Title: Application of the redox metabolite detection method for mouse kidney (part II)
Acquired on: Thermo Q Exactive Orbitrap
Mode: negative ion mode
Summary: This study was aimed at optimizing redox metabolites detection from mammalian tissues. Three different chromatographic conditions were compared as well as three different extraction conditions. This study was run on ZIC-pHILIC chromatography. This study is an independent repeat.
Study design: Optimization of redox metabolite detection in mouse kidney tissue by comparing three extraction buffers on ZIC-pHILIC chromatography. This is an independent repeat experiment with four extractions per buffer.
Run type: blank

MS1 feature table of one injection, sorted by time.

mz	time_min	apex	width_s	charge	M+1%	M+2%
235.182	2.10	2.5e4	22	-	-	-
207.012	2.13	4.4e4	25	-	-	-
188.093	2.13	4.3e4	33	-	-	-
141.056	2.13	4.0e4	49	-	-	-
151.076	2.13	3.3e4	12	-	-	-
133.066	2.13	3.2e4	7	-	-	-
227.129	2.13	2.9e4	9	-	-	-
156.895	2.13	2.8e4	7	-	-	-
234.932	2.13	2.7e4	12	-	-	-
322.892	2.13	2.4e4	6	-	-	-
201.113	2.15	4.4e4	46	-	-	-
194.940	2.15	4.2e4	9	-	-	-
154.015	2.15	4.0e4	9	-	-	-
196.011	2.15	3.6e4	9	-	-	-
112.004	2.15	3.2e4	19	-	-	-
221.082	2.15	2.8e4	7	-	-	-
311.296	2.15	2.6e4	6	-	-	-
126.020	2.15	2.6e4	6	-	-	-
343.899	2.15	2.5e4	6	-	-	-
127.076	2.18	5.2e4	78	-	-	-
194.082	2.18	4.3e4	15	-	-	-
302.928	2.18	3.5e4	4	-	-	-
187.061	2.18	3.3e4	13	-	-	-
117.929	2.18	3.0e4	10	-	-	-
242.873	2.18	2.7e4	12	-	-	-
143.916	2.18	2.6e4	6	-	-	-
162.982	2.18	2.4e4	19	-	-	-
194.869	2.20	4.4e4	7	-	-	-
211.098	2.20	3.1e4	10	-	-	-
502.847	2.20	3.1e4	19	-	-	-
290.029	2.20	2.7e4	4	-	-	-
249.170	2.20	2.6e4	4	-	-	-
279.907	2.20	2.5e4	4	-	-	-
237.871	2.23	3.9e4	10	-	-	-
341.115	2.23	3.9e4	7	-	-	-
160.893	2.23	3.7e4	28	-	-	-
128.997	2.23	3.7e4	12	-	-	-
313.165	2.23	3.5e4	15	-	-	-
235.134	2.23	3.2e4	15	-	-	-
149.061	2.23	3.2e4	9	-	-	-
149.009	2.23	2.9e4	6	-	-	-
260.918	2.23	2.8e4	4	-	-	-
109.041	2.25	4.7e4	15	-	-	-
162.893	2.25	4.6e4	31	-	-	-
197.958	2.25	4.0e4	138	-	-	-
78.967	2.25	3.7e4	13	-	-	-
157.120	2.25	2.9e4	6	-	-	-
103.040	2.25	2.7e4	6	-	-	-
220.887	2.25	2.7e4	6	-	-	-
464.816	2.25	2.6e4	6	-	-	-
526.820	2.25	2.5e4	12	-	-	-
137.967	2.28	5.1e4	48	-	-	-
156.952	2.28	4.9e4	34	-	-	-
199.098	2.28	4.3e4	58	-	-	-
309.280	2.28	3.5e4	6	-	-	-
250.948	2.28	3.5e4	17	-	-	-
556.327	2.28	3.5e4	13	-	-	-
168.050	2.28	3.2e4	13	-	-	-
123.056	2.28	3.1e4	6	-	-	-
283.256	2.28	2.8e4	15	-	-	-
161.009	2.28	2.8e4	6	-	-	-
130.095	2.28	2.6e4	10	-	-	-
227.129	2.28	2.4e4	9	-	-	-
299.913	2.30	5.2e4	18	-	-	-
178.095	2.30	3.7e4	10	-	-	-
280.207	2.30	3.6e4	9	-	-	-
401.892	2.30	2.9e4	6	-	-	-
464.991	2.30	2.6e4	7	-	-	-
269.212	2.33	4.1e4	4	-	-	-
226.181	2.33	3.3e4	4	-	-	-
490.412	2.33	3.3e4	13	-	-	-
153.092	2.33	3.0e4	36	-	-	-
100.040	2.33	2.5e4	7	-	-	-
196.867	2.35	4.5e4	30	-	-	-
169.123	2.35	4.3e4	88	-	-	-
170.997	2.35	4.3e4	24	-	-	-
128.997	2.35	3.8e4	31	-	-	-
213.143	2.35	3.5e4	9	-	-	-
134.973	2.35	3.1e4	31	-	-	-
123.045	2.35	2.8e4	9	-	-	-
152.035	2.35	2.5e4	6	-	-	-
133.066	2.38	4.1e4	10	-	-	-
398.874	2.38	4.0e4	6	-	-	-
207.012	2.38	3.7e4	13	-	-	-
199.134	2.38	3.5e4	22	-	-	-
194.940	2.38	3.3e4	10	-	-	-
260.880	2.38	3.1e4	4	-	-	-
123.009	2.38	3.1e4	9	-	-	-
180.989	2.38	3.0e4	18	-	-	-
424.870	2.38	3.0e4	4	-	-	-
188.951	2.40	5.2e4	36	-	-	-
163.077	2.40	5.1e4	13	-	-	-
156.895	2.40	3.4e4	18	-	-	-
242.873	2.40	3.0e4	6	-	-	-
227.129	2.40	2.7e4	4	-	-	-
238.108	2.40	2.6e4	6	-	-	-
114.020	2.43	4.5e4	24	-	-	-
111.045	2.43	4.5e4	63	-	-	-
149.061	2.43	3.9e4	10	-	-	-
265.163	2.43	3.3e4	9	-	-	-
260.129	2.43	3.1e4	7	-	-	-
236.174	2.43	2.8e4	5	-	-	-
302.928	2.43	2.7e4	6	-	-	-
298.885	2.43	2.5e4	4	-	-	-
159.103	2.45	5.3e4	30	-	-	-
125.061	2.45	4.3e4	24	-	-	-
196.011	2.45	3.6e4	16	-	-	-
305.212	2.45	3.6e4	9	-	-	-
182.931	2.45	3.4e4	42	-	-	-
447.141	2.45	2.6e4	6	-	-	-
170.028	2.45	2.4e4	15	-	-	-
180.034	2.48	3.4e4	18	-	-	-
242.176	2.48	2.7e4	6	-	-	-
109.041	2.50	3.8e4	10	-	-	-
86.025	2.50	3.6e4	7	-	-	-
207.945	2.50	3.0e4	6	-	-	-
105.056	2.50	2.6e4	8	-	-	-
268.236	2.50	2.5e4	19	-	-	-
117.929	2.53	3.6e4	13	-	-	-
120.972	2.53	3.6e4	8	-	-	-
107.050	2.53	3.5e4	33	-	-	-
194.869	2.55	4.4e4	27	-	-	-
213.143	2.55	4.2e4	9	-	-	-
192.103	2.55	2.9e4	12	-	-	-
251.165	2.55	2.6e4	6	-	-	-
125.024	2.55	2.5e4	15	-	-	-
131.071	2.58	4.8e4	34	-	-	-
196.867	2.58	4.1e4	12	-	-	-
166.041	2.58	3.5e4	6	-	-	-
161.009	2.58	3.1e4	10	-	-	-
431.031	2.58	2.8e4	8	-	-	-
173.082	2.60	4.3e4	36	-	-	-
236.174	2.60	2.4e4	9	-	-	-
112.004	2.63	2.9e4	10	-	-	-
275.935	2.65	3.6e4	9	-	-	-
490.411	2.65	3.2e4	12	-	-	-
312.011	2.65	3.0e4	4	-	-	-
133.066	2.65	2.8e4	9	-	-	-
466.852	2.65	2.4e4	15	-	-	-
110.025	2.68	4.6e4	18	-	-	-
100.040	2.68	3.1e4	7	-	-	-
96.009	2.68	3.1e4	15	-	-	-
93.001	2.68	3.0e4	16	-	-	-
328.879	2.68	3.0e4	31	-	-	-
221.082	2.68	2.9e4	7	-	-	-
227.129	2.68	2.8e4	4	-	-	-
259.932	2.68	2.6e4	4	-	-	-
123.009	2.68	2.5e4	12	-	-	-
267.160	2.68	2.4e4	10	-	-	-
169.087	2.70	5.7e4	16	-	-	-
235.134	2.70	2.7e4	13	-	-	-
117.929	2.70	2.5e4	7	-	-	-
279.907	2.70	2.5e4	4	-	-	-
265.163	2.73	3.0e4	6	-	-	-
153.056	2.73	2.6e4	6	-	-	-
156.955	2.73	2.5e4	15	-	-	-
260.129	2.73	2.5e4	10	-	-	-
111.045	2.75	4.1e4	9	-	-	-
139.938	2.75	3.5e4	19	-	-	-
145.087	2.75	3.1e4	9	-	-	-
225.149	2.75	3.0e4	6	-	-	-
199.134	2.75	2.7e4	9	-	-	-
321.211	2.75	2.5e4	7	-	-	-
262.907	2.78	4.3e4	9	-	-	-
170.997	2.78	3.6e4	7	-	-	-
178.095	2.78	3.3e4	12	-	-	-
348.883	2.78	3.2e4	12	-	-	-
170.119	2.78	3.2e4	15	-	-	-
227.129	2.78	2.6e4	6	-	-	-
234.932	2.78	2.6e4	6	-	-	-
151.076	2.78	2.5e4	9	-	-	-
300.911	2.78	2.5e4	18	-	-	-
101.981	2.80	4.9e4	151	-	-	-
125.900	2.80	4.4e4	9	-	-	-
454.317	2.80	4.1e4	9	-	-	-
502.847	2.80	3.9e4	6	-	-	-
309.280	2.80	3.2e4	6	-	-	-
402.888	2.80	2.9e4	9	-	-	-
141.056	2.83	3.4e4	19	-	-	-
149.061	2.83	3.2e4	10	-	-	-
328.925	2.83	3.0e4	12	-	-	-
194.989	2.83	2.7e4	7	-	-	-
225.150	2.85	2.9e4	4	-	-	-
159.894	2.85	2.6e4	6	-	-	-
94.984	2.88	5.5e4	15	-	-	-
225.186	2.88	5.2e4	24	-	-	-
188.093	2.88	4.9e4	91	-	-	-
123.056	2.88	4.7e4	31	-	-	-
252.073	2.88	2.9e4	4	-	-	-
460.848	2.88	2.7e4	22	-	-	-
249.171	2.88	2.6e4	5	-	-	-
293.143	2.88	2.4e4	3	-	-	-
361.888	2.88	2.4e4	12	-	-	-
219.940	2.90	4.1e4	7	-	-	-
180.034	2.90	3.3e4	9	-	-	-
201.113	2.90	3.2e4	6	-	-	-
277.145	2.90	3.1e4	10	-	-	-
313.165	2.90	2.7e4	27	-	-	-
120.972	2.90	2.6e4	16	-	-	-
118.958	2.90	2.6e4	12	-	-	-
